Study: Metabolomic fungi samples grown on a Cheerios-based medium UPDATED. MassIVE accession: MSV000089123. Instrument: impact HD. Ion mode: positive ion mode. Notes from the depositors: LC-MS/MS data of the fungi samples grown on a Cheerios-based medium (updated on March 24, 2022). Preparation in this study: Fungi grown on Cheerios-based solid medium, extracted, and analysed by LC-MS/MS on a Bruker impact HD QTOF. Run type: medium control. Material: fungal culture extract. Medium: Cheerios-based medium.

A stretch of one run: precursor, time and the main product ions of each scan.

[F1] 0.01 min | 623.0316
{623.0317, 999} | {540.0062, 758} | {477.9886, 315} | {558.0170, 263} | {475.9935, 180} | {393.9711, 171} | {455.9867, 149} | {415.9717, 111} | {413.9772, 102} | {541.0074, 102} | {331.9544, 89} | {351.9613, 54} | {289.9431, 54} | {457.9826, 50} | {478.9866, 46} | {333.9501, 41} | {559.0225, 37}

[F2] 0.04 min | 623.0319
{623.0313, 999} | {540.0064, 774} | {477.9879, 324} | {558.0164, 258} | {475.9925, 170} | {393.9713, 152} | {455.9876, 147} | {413.9777, 110} | {415.9712, 102} | {331.9536, 97} | {541.0074, 91} | {351.9618, 74} | {289.9418, 52} | {329.9552, 36}

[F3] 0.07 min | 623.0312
{623.0321, 999} | {540.0056, 819} | {477.9875, 321} | {558.0157, 230} | {393.9696, 157} | {475.9935, 156} | {455.9890, 121} | {541.0109, 102} | {413.9774, 100} | {331.9532, 91} | {415.9723, 86} | {289.9438, 58} | {351.9609, 57} | {457.9824, 48} | {478.9877, 45} | {125.9927, 37} | {291.9397, 35}

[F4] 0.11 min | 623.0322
{623.0331, 999} | {540.0063, 756} | {477.9895, 266} | {558.0157, 217} | {393.9723, 194} | {475.9953, 168} | {455.9868, 138} | {413.9791, 89} | {415.9730, 81} | {541.0100, 69} | {331.9526, 63} | {351.9621, 56} | {289.9443, 54} | {457.9817, 46} | {291.9390, 39} | {478.9889, 37} | {125.9913, 34}

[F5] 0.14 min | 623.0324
{623.0331, 999} | {540.0067, 780} | {477.9894, 320} | {558.0163, 216} | {475.9920, 158} | {455.9864, 138} | {393.9698, 137} | {415.9722, 122} | {541.0095, 110} | {413.9780, 94} | {331.9537, 88} | {351.9616, 66} | {289.9424, 44} | {457.9815, 42} | {311.9528, 37} | {478.9868, 36}

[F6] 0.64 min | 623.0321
{623.0323, 999} | {540.0059, 816} | {477.9897, 347} | {558.0153, 282} | {393.9698, 168} | {475.9920, 151} | {413.9764, 140} | {455.9876, 126} | {415.9721, 109} | {541.0076, 88} | {331.9533, 83} | {457.9853, 63} | {351.9591, 60} | {289.9429, 58} | {353.9568, 45} | {373.9663, 41} | {290.9297, 38} | {287.9492, 38} | {311.9470, 36}

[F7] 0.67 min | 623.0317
{623.0326, 999} | {540.0076, 870} | {558.0176, 252} | {477.9901, 252} | {393.9716, 174} | {475.9935, 169} | {455.9872, 158} | {541.0078, 121} | {415.9716, 106} | {331.9554, 105} | {413.9762, 100} | {269.9379, 64} | {351.9613, 52} | {457.9836, 47} | {289.9446, 44} | {478.9840, 42} | {559.0212, 39} | {290.9309, 39} | {353.9548, 37} | {309.9517, 36}

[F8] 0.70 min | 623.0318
{623.0328, 999} | {540.0054, 725} | {477.9901, 307} | {558.0151, 205} | {455.9861, 175} | {475.9929, 169} | {393.9699, 151} | {541.0079, 112} | {415.9744, 110} | {331.9539, 90} | {413.9762, 88} | {351.9595, 50} | {289.9427, 49} | {395.9656, 43} | {311.9490, 42} | {478.9884, 40} | {457.9810, 39} | {391.9743, 37} | {333.9521, 37} | {373.9648, 36}

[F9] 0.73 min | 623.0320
{623.0325, 999} | {540.0063, 848} | {477.9883, 284} | {558.0173, 243} | {393.9708, 165} | {475.9952, 151} | {455.9887, 143} | {541.0096, 105} | {415.9725, 99} | {413.9742, 98} | {331.9530, 70} | {559.0241, 48} | {353.9565, 46} | {351.9650, 44} | {457.9825, 44} | {289.9442, 41} | {287.9471, 36}

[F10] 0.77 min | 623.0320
{623.0317, 999} | {540.0059, 716} | {477.9895, 279} | {558.0163, 245} | {475.9943, 180} | {393.9710, 151} | {455.9887, 119} | {415.9726, 104} | {413.9758, 96} | {331.9557, 95} | {541.0070, 82} | {351.9615, 52} | {289.9444, 50} | {457.9840, 48} | {478.9860, 44} | {287.9472, 35}

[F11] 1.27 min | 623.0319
{623.0316, 999} | {540.0066, 797} | {477.9891, 273} | {558.0172, 273} | {475.9954, 161} | {393.9709, 153} | {455.9864, 150} | {413.9789, 104} | {415.9751, 96} | {541.0086, 95} | {351.9605, 75} | {331.9535, 69} | {478.9879, 59} | {457.9836, 55} | {289.9445, 45} | {291.9407, 39} | {290.9266, 38} | {269.9350, 38}

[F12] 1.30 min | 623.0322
{623.0322, 999} | {540.0056, 801} | {477.9890, 330} | {558.0159, 272} | {475.9936, 191} | {455.9874, 148} | {393.9690, 137} | {415.9751, 103} | {413.9778, 95} | {331.9548, 84} | {541.0074, 83} | {457.9839, 65} | {289.9439, 46} | {351.9615, 45} | {353.9572, 41} | {291.9413, 37}

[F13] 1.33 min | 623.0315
{623.0325, 999} | {540.0072, 749} | {477.9901, 365} | {558.0168, 259} | {475.9937, 187} | {393.9715, 175} | {455.9877, 144} | {415.9737, 119} | {413.9789, 107} | {541.0090, 98} | {331.9522, 78} | {351.9605, 69} | {289.9456, 51} | {395.9671, 47} | {457.9853, 39} | {353.9590, 37}

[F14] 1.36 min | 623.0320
{623.0323, 999} | {540.0055, 779} | {477.9891, 296} | {558.0197, 220} | {475.9947, 163} | {393.9710, 159} | {455.9879, 117} | {415.9721, 113} | {413.9775, 97} | {541.0105, 93} | {351.9598, 75} | {331.9538, 66} | {289.9430, 43} | {478.9834, 40} | {457.9795, 38} | {287.9480, 37}

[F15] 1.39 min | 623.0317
{623.0319, 999} | {540.0048, 780} | {477.9902, 329} | {558.0168, 307} | {393.9709, 180} | {475.9947, 179} | {455.9866, 157} | {415.9697, 121} | {331.9546, 113} | {413.9781, 94} | {541.0084, 92} | {351.9611, 65} | {457.9847, 47} | {289.9437, 42} | {478.9868, 41} | {329.9593, 37} | {333.9481, 36} | {353.9594, 36}

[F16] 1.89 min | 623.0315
{623.0319, 999} | {540.0062, 823} | {477.9905, 310} | {558.0170, 287} | {475.9940, 199} | {455.9863, 171} | {393.9713, 161} | {413.9763, 132} | {331.9544, 108} | {415.9739, 101} | {541.0069, 90} | {289.9419, 70} | {351.9613, 66} | {287.9515, 52} | {457.9814, 45} | {353.9560, 45} | {269.9371, 41} | {478.9862, 40} | {559.0231, 40} | {291.9394, 37}

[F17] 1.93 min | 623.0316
{623.0314, 999} | {540.0056, 783} | {477.9893, 313} | {558.0166, 309} | {475.9930, 178} | {393.9712, 165} | {455.9877, 162} | {415.9722, 121} | {413.9796, 116} | {541.0079, 90} | {351.9598, 88} | {331.9553, 72} | {353.9539, 48} | {289.9425, 47} | {291.9409, 46} | {290.9286, 42} | {333.9492, 42} | {478.9852, 38} | {457.9826, 36} | {269.9358, 35}

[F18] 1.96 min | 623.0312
{623.0323, 999} | {540.0054, 825} | {477.9887, 332} | {558.0169, 280} | {393.9696, 194} | {475.9923, 170} | {455.9868, 152} | {413.9761, 107} | {541.0082, 106} | {415.9705, 102} | {331.9541, 100} | {457.9849, 58} | {351.9619, 55} | {290.9282, 44} | {311.9498, 41} | {291.9383, 39} | {289.9434, 38} | {269.9375, 38} | {329.9595, 37} | {352.9503, 36}

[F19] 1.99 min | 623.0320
{623.0317, 999} | {540.0067, 728} | {477.9891, 305} | {558.0162, 264} | {393.9709, 158} | {455.9853, 143} | {475.9941, 130} | {413.9774, 123} | {541.0076, 95} | {331.9529, 86} | {415.9704, 84} | {351.9594, 62} | {457.9824, 40} | {289.9416, 36} | {478.9894, 36} | {269.9378, 33} | {395.9677, 33}

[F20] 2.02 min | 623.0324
{623.0320, 999} | {540.0071, 807} | {477.9908, 284} | {558.0185, 248} | {475.9925, 201} | {393.9722, 163} | {415.9728, 111} | {455.9874, 109} | {541.0118, 99} | {413.9770, 97} | {331.9550, 66} | {351.9579, 60} | {457.9870, 44} | {289.9432, 43}

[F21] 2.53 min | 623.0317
{623.0308, 999} | {540.0059, 780} | {477.9893, 266} | {558.0142, 245} | {393.9704, 143} | {475.9940, 135} | {455.9879, 123} | {541.0095, 108} | {415.9733, 102} | {331.9533, 87} | {413.9781, 76} | {289.9434, 50} | {351.9582, 49} | {559.0201, 44} | {457.9829, 42} | {353.9554, 38} | {478.9862, 37}

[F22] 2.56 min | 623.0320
{623.0312, 999} | {540.0066, 771} | {477.9883, 303} | {558.0148, 257} | {475.9934, 193} | {455.9867, 187} | {393.9715, 159} | {541.0114, 105} | {415.9737, 99} | {413.9771, 90} | {351.9578, 85} | {331.9563, 82} | {289.9437, 46} | {559.0266, 42} | {457.9842, 42} | {478.9953, 41}

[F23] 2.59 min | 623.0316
{623.0318, 999} | {540.0056, 766} | {477.9889, 323} | {558.0152, 251} | {475.9942, 146} | {393.9698, 145} | {455.9872, 117} | {541.0098, 112} | {415.9725, 105} | {351.9598, 91} | {413.9758, 91} | {331.9529, 88} | {289.9436, 54} | {457.9882, 50} | {353.9574, 48} | {478.9844, 45} | {287.9513, 42} | {333.9485, 42} | {291.9381, 39} | {395.9669, 38} | {559.0219, 37}

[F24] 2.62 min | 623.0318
{623.0316, 999} | {540.0052, 771} | {477.9877, 296} | {558.0172, 257} | {475.9915, 189} | {393.9697, 168} | {455.9888, 152} | {541.0072, 96} | {415.9724, 91} | {413.9777, 89} | {331.9538, 76} | {351.9607, 68} | {289.9441, 44} | {457.9808, 43} | {290.9312, 40} | {353.9533, 37} | {373.9630, 36}

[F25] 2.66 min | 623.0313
{623.0320, 999} | {540.0055, 839} | {477.9880, 301} | {558.0165, 246} | {475.9937, 163} | {393.9701, 161} | {455.9871, 155} | {415.9728, 114} | {413.9753, 106} | {541.0031, 95} | {351.9614, 79} | {331.9498, 62} | {559.0187, 48} | {290.9266, 41} | {289.9435, 39} | {457.9820, 36}

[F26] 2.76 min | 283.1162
{108.0448, 999} | {156.0115, 961} | {92.0501, 820} | {130.0186, 141} | {110.0600, 98} | {123.0797, 56} | {120.0560, 52} | {184.0758, 45} | {139.0782, 40} | {95.0860, 37} | {107.0880, 36} | {133.1016, 35} | {209.0808, 33} | {84.0440, 30} | {137.0991, 30} | {219.0407, 30} | {267.1147, 30} | {105.0441, 29} | {185.0803, 28} | {157.0216, 28} | {157.0994, 25} | {150.0616, 24} | {109.0991, 23} | {121.0619, 23} | {225.0757, 23} | {191.9643, 22} | {109.0688, 21} | {145.0516, 21}

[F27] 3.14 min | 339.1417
{165.0661, 999} | {274.9993, 890} | {276.9944, 364} | {257.9985, 248} | {275.9987, 130} | {229.0048, 115} | {123.0813, 112} | {206.0387, 111} | {259.9954, 110} | {227.9960, 84} | {209.0756, 79} | {119.0794, 69} | {179.0673, 60} | {269.9928, 59} | {148.0649, 58} | {123.9692, 56} | {170.0577, 54} | {265.1031, 51} | {241.9971, 50} | {230.0091, 49} | {213.0239, 45} | {175.1161, 44} | {208.0436, 44} | {279.1205, 44} | {225.0698, 43} | {121.0642, 41} | {287.0117, 41} | {183.0654, 40}

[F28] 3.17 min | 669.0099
{345.0027, 999} | {346.9992, 544} | {346.0052, 138} | {274.9987, 80} | {348.0034, 73} | {348.9977, 62} | {169.9775, 48} | {364.9861, 46} | {305.0104, 39} | {276.9919, 37} | {274.0045, 31} | {171.9744, 30} | {366.9834, 28} | {421.1122, 28} | {352.9923, 26} | {151.9654, 25} | {667.1826, 24} | {342.9933, 23} | {343.9943, 23} | {165.0676, 22}

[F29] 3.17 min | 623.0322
{623.0317, 999} | {540.0053, 713} | {558.0168, 263} | {477.9892, 254} | {475.9953, 159} | {393.9705, 121} | {455.9864, 111} | {541.0090, 99} | {415.9736, 91} | {413.9759, 86} | {331.9579, 65} | {351.9622, 52} | {457.9831, 42} | {269.9368, 39} | {329.9612, 38} | {289.9436, 36} | {395.9643, 36} | {559.0182, 34}

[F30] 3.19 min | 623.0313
{623.0323, 999} | {540.0063, 808} | {477.9887, 294} | {558.0173, 249} | {475.9931, 176} | {455.9869, 158} | {393.9680, 141} | {415.9712, 138} | {541.0123, 83} | {413.9759, 73} | {331.9526, 68} | {351.9599, 61} | {457.9862, 56} | {478.9920, 48} | {395.9628, 41}

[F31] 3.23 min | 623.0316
{623.0315, 999} | {540.0059, 769} | {477.9888, 272} | {558.0154, 239} | {393.9709, 159} | {455.9890, 151} | {475.9933, 130} | {415.9722, 101} | {413.9756, 99} | {541.0082, 90} | {351.9599, 68} | {457.9815, 66} | {331.9525, 58} | {289.9431, 52} | {303.1577, 40} | {317.1359, 39} | {341.1599, 38} | {478.9926, 35}

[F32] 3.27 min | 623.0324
{623.0317, 999} | {540.0067, 777} | {477.9911, 317} | {558.0144, 242} | {455.9876, 187} | {393.9708, 186} | {475.9944, 152} | {413.9807, 115} | {541.0073, 108} | {331.9576, 82} | {415.9751, 81} | {457.9839, 60} | {353.9557, 52} | {351.9609, 52} | {289.9445, 46} | {395.9692, 43}

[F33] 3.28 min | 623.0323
{623.0336, 999} | {540.0058, 707} | {558.0154, 229} | {477.9885, 225} | {393.9715, 146} | {475.9958, 121} | {455.9882, 115} | {541.0084, 87} | {415.9706, 86} | {413.9793, 72} | {331.9560, 68} | {289.9445, 61} | {351.9599, 55} | {353.9552, 44}

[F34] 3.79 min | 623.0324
{623.0327, 999} | {540.0055, 803} | {477.9901, 284} | {558.0157, 243} | {393.9703, 146} | {475.9940, 142} | {415.9721, 141} | {455.9899, 127} | {413.9788, 107} | {541.0112, 105} | {331.9528, 101} | {351.9651, 56} | {457.9796, 46} | {289.9448, 46} | {395.9662, 40}

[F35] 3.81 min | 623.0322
{623.0323, 999} | {540.0059, 767} | {477.9890, 252} | {558.0154, 238} | {475.9932, 141} | {455.9886, 137} | {415.9708, 120} | {393.9722, 115} | {413.9771, 107} | {541.0073, 93} | {331.9543, 71} | {351.9615, 69} | {457.9880, 59} | {289.9435, 47} | {373.9630, 39} | {395.9658, 36}

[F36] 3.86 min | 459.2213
{207.0658, 999} | {97.0648, 112} | {123.0798, 111} | {417.1896, 111} | {197.0787, 103} | {123.0408, 102} | {255.1219, 86} | {177.0564, 86} | {208.0724, 79} | {183.0646, 77} | {137.0558, 72} | {121.0999, 70} | {149.0595, 70} | {163.1107, 68} | {137.0939, 67} | {153.0871, 63} | {425.2036, 61} | {135.0791, 59} | {179.1057, 59} | {181.1202, 55} | {251.1369, 54} | {283.1699, 51} | {209.0730, 48} | {195.0669, 46} | {297.1334, 45} | {253.1293, 44} | {121.0636, 44} | {183.1053, 43}

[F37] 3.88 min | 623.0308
{623.0307, 999} | {540.0054, 788} | {477.9873, 265} | {558.0162, 221} | {393.9709, 175} | {475.9917, 166} | {415.9722, 129} | {455.9856, 117} | {541.0086, 110} | {413.9763, 99} | {331.9548, 77} | {351.9606, 77} | {457.9812, 50} | {289.9441, 46} | {291.9374, 38}

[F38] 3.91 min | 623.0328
{623.0319, 999} | {540.0063, 844} | {477.9893, 294} | {558.0187, 280} | {475.9944, 160} | {455.9886, 159} | {413.9779, 130} | {393.9716, 127} | {415.9734, 106} | {541.0110, 94} | {331.9535, 79} | {457.9813, 63} | {289.9466, 61} | {287.9471, 45} | {269.9389, 42} | {125.9923, 40} | {351.9578, 39} | {395.9696, 36} | {329.9612, 35}

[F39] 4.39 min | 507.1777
{265.0843, 999} | {266.0872, 147} | {267.1222, 117} | {283.0983, 101} | {243.1012, 70} | {223.0959, 48} | {249.1153, 44} | {97.0654, 42} | {175.1091, 41} | {209.0802, 41} | {179.0723, 40} | {238.1212, 40} | {265.1405, 40} | {137.0998, 37} | {123.0422, 36} | {277.1776, 36} | {123.0821, 35} | {111.0426, 35} | {293.1774, 31} | {205.0820, 30} | {244.1053, 29} | {207.0986, 29} | {141.0921, 29} | {149.0951, 28} | {266.1756, 28} | {165.0918, 27} | {233.1149, 27} | {121.1008, 26}

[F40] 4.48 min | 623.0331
{623.0323, 999} | {540.0059, 707} | {477.9881, 315} | {558.0163, 229} | {455.9875, 135} | {475.9929, 132} | {393.9740, 107} | {415.9706, 84} | {541.0055, 80} | {331.9557, 80} | {413.9816, 63} | {351.9613, 62} | {353.9532, 42} | {416.9676, 34}

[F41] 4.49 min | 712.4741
{338.2080, 999} | {239.1387, 668} | {434.3497, 429} | {140.0713, 399} | {689.5051, 371} | {551.3203, 276} | {123.0806, 231} | {137.0563, 229} | {604.4564, 196} | {519.4024, 190} | {636.3782, 173} | {690.5125, 171} | {435.3577, 169} | {211.1439, 166} | {339.2119, 162} | {310.2124, 161} | {267.1182, 151} | {441.2150, 147} | {239.0865, 134} | {395.1756, 126} | {237.1116, 122} | {255.1202, 120} | {223.0924, 119} | {209.0780, 118} | {240.1426, 118} | {123.0413, 117} | {466.2662, 110} | {605.4595, 110}

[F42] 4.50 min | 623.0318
{623.0324, 999} | {540.0062, 842} | {477.9907, 324} | {558.0150, 279} | {393.9718, 180} | {475.9948, 164} | {455.9897, 146} | {541.0103, 144} | {413.9746, 116} | {351.9608, 112} | {331.9528, 108} | {415.9724, 101} | {287.9495, 53} | {559.0198, 48} | {457.9854, 43} | {373.9675, 42} | {416.9605, 41} | {395.9644, 41} | {353.9562, 40}

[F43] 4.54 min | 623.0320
{623.0312, 999} | {540.0060, 769} | {477.9895, 324} | {558.0159, 287} | {455.9904, 154} | {393.9698, 152} | {475.9914, 138} | {541.0101, 107} | {413.9766, 94} | {415.9729, 86} | {331.9538, 67} | {351.9590, 66} | {437.1953, 59} | {289.9456, 43} | {291.9404, 41} | {269.9361, 39} | {457.9816, 39}

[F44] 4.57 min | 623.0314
{623.0315, 999} | {540.0063, 841} | {477.9885, 290} | {558.0161, 274} | {393.9720, 193} | {475.9942, 153} | {455.9855, 141} | {413.9767, 104} | {541.0077, 91} | {415.9693, 82} | {351.9579, 73} | {331.9548, 59} | {457.9791, 50} | {289.9446, 46} | {602.0230, 46} | {373.9635, 43} | {290.9302, 42} | {329.9598, 39}

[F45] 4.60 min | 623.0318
{623.0311, 999} | {540.0059, 747} | {477.9882, 304} | {558.0173, 262} | {393.9708, 163} | {475.9944, 134} | {455.9902, 120} | {415.9742, 107} | {541.0087, 98} | {413.9764, 84} | {457.9841, 78} | {351.9615, 57} | {289.9428, 50} | {331.9557, 45} | {269.9366, 36}

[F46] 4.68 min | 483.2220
{243.1021, 999} | {244.1077, 125} | {215.1074, 107} | {131.0490, 92} | {123.0432, 87} | {137.0575, 77} | {179.1041, 74} | {253.1035, 48} | {155.0846, 44} | {121.0656, 43} | {183.0807, 43} | {123.0817, 42} | {164.0813, 41} | {177.0884, 41} | {209.0784, 38} | {237.1139, 35} | {97.0653, 33} | {267.1202, 33} | {195.0978, 32} | {165.0683, 30} | {269.1394, 29} | {101.0617, 28} | {137.0946, 27} | {179.0715, 26} | {109.0645, 26} | {139.0748, 25} | {235.1315, 25} | {481.2516, 25}

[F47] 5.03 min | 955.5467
{445.2460, 999} | {346.1775, 839} | {277.1544, 519} | {320.1610, 485} | {286.1783, 470} | {638.3867, 308} | {468.2826, 298} | {360.1949, 293} | {446.2484, 285} | {756.4299, 269} | {263.1378, 244} | {542.2996, 241} | {397.2510, 235} | {199.1085, 230} | {347.1775, 229} | {842.4876, 203} | {841.4825, 191} | {528.2764, 186} | {261.1207, 153} | {278.1531, 145} | {624.3669, 142} | {539.3202, 134} | {639.3915, 131} | {411.1993, 125} | {912.5174, 114} | {181.0821, 108} | {361.1942, 107} | {457.2426, 104}

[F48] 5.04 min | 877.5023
{346.1763, 999} | {445.2452, 957} | {638.3854, 572} | {539.3225, 340} | {199.1082, 333} | {347.1792, 229} | {123.0785, 210} | {130.0879, 185} | {446.2477, 183} | {639.3913, 177} | {360.1922, 175} | {312.1916, 166} | {153.0901, 161} | {540.3264, 155} | {601.3343, 153} | {123.0428, 151} | {397.2451, 148} | {875.4786, 129} | {459.2184, 112} | {255.1195, 109} | {640.4027, 106} | {195.0962, 105} | {197.0815, 104} | {113.0613, 103} | {131.0706, 101} | {542.2983, 100} | {602.3399, 97} | {253.1408, 95}

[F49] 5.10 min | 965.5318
{320.1613, 999} | {445.2444, 743} | {346.1752, 518} | {360.1914, 485} | {542.2952, 366} | {624.3709, 327} | {502.2682, 289} | {446.2494, 226} | {841.4841, 196} | {199.1085, 173} | {321.1621, 161} | {318.1813, 148} | {539.3205, 148} | {756.4265, 139} | {397.2452, 138} | {543.2999, 135} | {625.3776, 123} | {347.1797, 117} | {912.5153, 104} | {457.2453, 103} | {217.1345, 102} | {223.1100, 90} | {587.3187, 86} | {503.2698, 81} | {245.1294, 80} | {361.1958, 76} | {757.4312, 76} | {842.4900, 74}

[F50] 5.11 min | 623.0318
{623.0322, 999} | {540.0085, 984} | {477.9905, 344} | {558.0156, 279} | {475.9922, 247} | {455.9883, 185} | {393.9716, 185} | {541.0095, 128} | {413.9794, 104} | {323.2343, 93} | {331.9531, 90} | {436.3203, 74} | {415.9712, 73} | {351.9596, 65} | {341.2461, 59} | {559.0182, 53} | {289.9400, 50} | {478.9930, 49} | {457.9828, 48} | {274.9348, 47} | {349.9615, 47}

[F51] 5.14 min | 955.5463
{445.2456, 999} | {300.1925, 835} | {346.1769, 574} | {360.1926, 546} | {542.2977, 492} | {624.3719, 381} | {841.4836, 343} | {482.2984, 240} | {397.2444, 212} | {446.2472, 193} | {625.3727, 165} | {347.1797, 161} | {543.3013, 151} | {199.1086, 147} | {318.1822, 147} | {301.1947, 144} | {457.2458, 140} | {756.4288, 136} | {361.1950, 134} | {842.4871, 128} | {225.1598, 113} | {912.5200, 104} | {197.1655, 100} | {539.3198, 94} | {261.1236, 87} | {483.3047, 84} | {587.3187, 81} | {913.5239, 77}
